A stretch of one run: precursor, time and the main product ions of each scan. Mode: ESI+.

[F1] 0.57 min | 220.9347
strong (>30%): 90.9767
medium (5-30%): 82.9449 202.8851 203.0532

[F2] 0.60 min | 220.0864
strong (>30%): 159.0505 177.0610
medium (5-30%): 62.9820 82.9449 86.9930 160.0543 178.0647 202.0562 203.0518 220.0856
weak (<5%): 60.0447

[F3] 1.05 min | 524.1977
strong (>30%): 136.0756 165.0546 182.0814
medium (5-30%): 341.0427 353.0053
weak (<5%): 70.9881 185.1453

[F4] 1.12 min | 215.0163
strong (>30%): 70.0653
medium (5-30%): 141.0005 158.0271 215.0161
weak (<5%): 55.9347 72.0809 86.0965 95.0491 183.9125

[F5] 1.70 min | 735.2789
strong (>30%): 70.0652 195.0763 212.1030 292.0926 310.1026 328.1139
medium (5-30%): 175.0710 184.1079 185.0922 207.0979 213.0858 231.0613 258.1091 265.0825 268.0925 293.0760 309.1193 366.0940 379.1232 397.1352 407.1189 408.1036 415.1474 425.1309 442.1571 466.1591 494.1517
weak (<5%): 60.0445 189.0870 203.0675 272.0888 318.0907 338.0971 426.1313 467.1369 484.1709

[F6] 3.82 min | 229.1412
strong (>30%): 229.1409
medium (5-30%): 70.0652
weak (<5%): 67.0546 109.1010 212.0652

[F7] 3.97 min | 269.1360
strong (>30%): 269.1360
medium (5-30%): 148.9204 204.9333 222.9438 228.2320
weak (<5%): 176.9393 238.9599 245.9607

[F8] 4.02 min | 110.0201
strong (>30%): 87.0041
medium (5-30%): 77.9987 88.0232 96.0094 110.0201
weak (<5%): 56.9652 67.0545 82.0652 86.0064 88.0043 90.9476 99.0135

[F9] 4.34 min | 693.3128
strong (>30%): 166.0859 180.1017 325.1176 351.1341 476.2181
medium (5-30%): 138.0916 204.0661 297.1228 299.1385 311.1396 312.1461 313.1540 323.1385 325.1542 329.1494 339.1357 341.1501 355.1285 371.1587 383.1602 436.2234 464.2166 472.1877 477.2189 478.2316 504.2112
weak (<5%): 196.2165 279.1128 337.1160 446.2090 488.2104 490.1981 670.6655 682.8337

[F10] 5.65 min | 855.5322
strong (>30%): 447.2459 465.2523
medium (5-30%): 448.2496 466.2560 483.2628 488.2682

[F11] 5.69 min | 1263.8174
strong (>30%): 465.2523 855.5287
medium (5-30%): 447.2426 483.2617 488.2681 856.5320
weak (<5%): 466.2558

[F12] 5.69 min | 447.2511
strong (>30%): 447.2481
medium (5-30%): 59.0493 86.0906 351.7466 407.1594 429.2306

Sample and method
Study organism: Mammalia
Instrument: Q Exactive
Method: LC-MS/MS, Q Exactive, DDA
Extract: 50% methanol
Material: in vitro digested food
Data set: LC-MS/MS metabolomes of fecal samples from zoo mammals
